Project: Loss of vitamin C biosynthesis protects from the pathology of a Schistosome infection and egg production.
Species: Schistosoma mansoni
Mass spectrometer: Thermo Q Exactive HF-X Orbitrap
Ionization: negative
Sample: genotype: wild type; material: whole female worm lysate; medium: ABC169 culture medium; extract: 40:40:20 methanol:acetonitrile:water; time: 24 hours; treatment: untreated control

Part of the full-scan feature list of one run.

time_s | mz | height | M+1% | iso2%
66 | 353.343 | 3.1e6 | - | -
66 | 309.153 | 3.1e6 | - | -
66 | 339.290 | 2.9e6 | - | -
66 | 313.275 | 2.5e6 | - | -
66 | 445.186 | 2.4e6 | - | -
66 | 337.185 | 2.4e6 | - | -
66 | 417.211 | 2.1e6 | - | -
66 | 367.285 | 1.9e6 | - | -
66 | 325.294 | 1.6e6 | - | -
66 | 301.217 | 1.3e6 | - | -
68 | 339.254 | 3.1e6 | - | -
68 | 139.040 | 3.0e6 | - | -
68 | 409.405 | 2.5e6 | - | -
68 | 341.207 | 2.4e6 | - | -
68 | 341.270 | 2.4e6 | - | -
68 | 421.226 | 2.3e6 | - | -
68 | 311.067 | 2.2e6 | - | -
68 | 337.311 | 2.2e6 | - | -
68 | 77.823 | 1.9e6 | - | -
68 | 311.271 | 1.9e6 | - | -
68 | 77.880 | 1.9e6 | - | -
68 | 381.337 | 1.8e6 | - | -
68 | 327.164 | 1.8e6 | - | -
68 | 258.240 | 1.6e6 | - | -
68 | 77.812 | 1.5e6 | - | -
69 | 300.491 | 2.9e6 | - | -
69 | 365.342 | 2.1e6 | - | -
69 | 327.218 | 1.8e6 | - | -
69 | 641.419 | 1.4e6 | - | -
69 | 77.869 | 1.4e6 | - | -
70 | 355.168 | 3.1e6 | - | -
70 | 379.252 | 2.1e6 | - | -
70 | 355.322 | 1.4e6 | - | -
70 | 792.554 | 1.2e6 | - | -
71 | 325.166 | 3.1e6 | - | -
71 | 285.244 | 2.6e6 | - | -
71 | 297.207 | 2.6e6 | - | -
71 | 329.234 | 2.4e6 | - | -
71 | 309.171 | 2.2e6 | - | -
71 | 461.182 | 1.8e6 | - | -
71 | 301.156 | 1.5e6 | - | -
72 | 397.307 | 3.0e6 | - | -
72 | 299.027 | 3.0e6 | - | -
72 | 861.549 | 2.9e6 | 74 | -
72 | 411.323 | 2.7e6 | - | -
72 | 116.928 | 2.7e6 | - | -
72 | 253.181 | 2.6e6 | - | -
72 | 235.134 | 2.6e6 | - | -
72 | 239.165 | 2.4e6 | - | -
72 | 909.549 | 2.2e6 | - | -
72 | 257.176 | 2.1e6 | - | -
72 | 267.197 | 2.0e6 | - | -
72 | 267.160 | 1.9e6 | - | -
72 | 245.140 | 1.8e6 | - | -
73 | 149.009 | 3.1e6 | - | -
73 | 367.065 | 3.0e6 | - | -
73 | 255.124 | 2.9e6 | - | -
73 | 421.281 | 2.7e6 | - | -
73 | 166.040 | 2.7e6 | - | -
73 | 863.565 | 2.1e6 | - | -
73 | 283.155 | 2.0e6 | - | -
73 | 369.301 | 2.0e6 | - | -
73 | 265.181 | 1.3e6 | - | -
74 | 220.098 | 2.5e6 | - | -
74 | 301.202 | 1.9e6 | - | -
75 | 193.087 | 2.8e6 | - | -
75 | 241.108 | 2.5e6 | - | -
75 | 299.186 | 2.4e6 | - | -
75 | 285.171 | 2.3e6 | - | -
75 | 237.150 | 1.8e6 | - | -
75 | 722.512 | 1.5e6 | - | -
75 | 225.113 | 1.5e6 | - | -
75 | 195.103 | 1.3e6 | - | -
75 | 165.092 | 9.6e5 | - | -
77 | 259.155 | 2.7e6 | - | -
77 | 269.104 | 2.5e6 | - | -
77 | 191.108 | 2.5e6 | - | -
77 | 125.097 | 2.2e6 | - | -
77 | 287.186 | 2.2e6 | - | -
77 | 379.216 | 2.2e6 | - | -
77 | 179.071 | 2.0e6 | - | -
77 | 271.119 | 2.0e6 | - | -
77 | 335.223 | 1.9e6 | - | -
77 | 811.532 | 1.8e6 | - | -
77 | 355.286 | 1.8e6 | - | -
77 | 211.098 | 1.0e6 | - | -
78 | 195.066 | 3.0e6 | - | -
78 | 177.092 | 3.0e6 | - | -
78 | 213.113 | 2.9e6 | - | -
78 | 452.278 | 2.7e6 | - | -
78 | 153.056 | 2.7e6 | - | -
78 | 201.077 | 2.4e6 | - | -
78 | 528.309 | 1.8e6 | - | -
78 | 229.108 | 1.8e6 | - | -
78 | 158.061 | 1.7e6 | - | -
78 | 217.108 | 1.5e6 | - | -
78 | 243.172 | 1.5e6 | - | -
78 | 167.071 | 1.5e6 | - | -
78 | 85.030 | 9.0e5 | - | -
79 | 203.129 | 2.8e6 | - | -
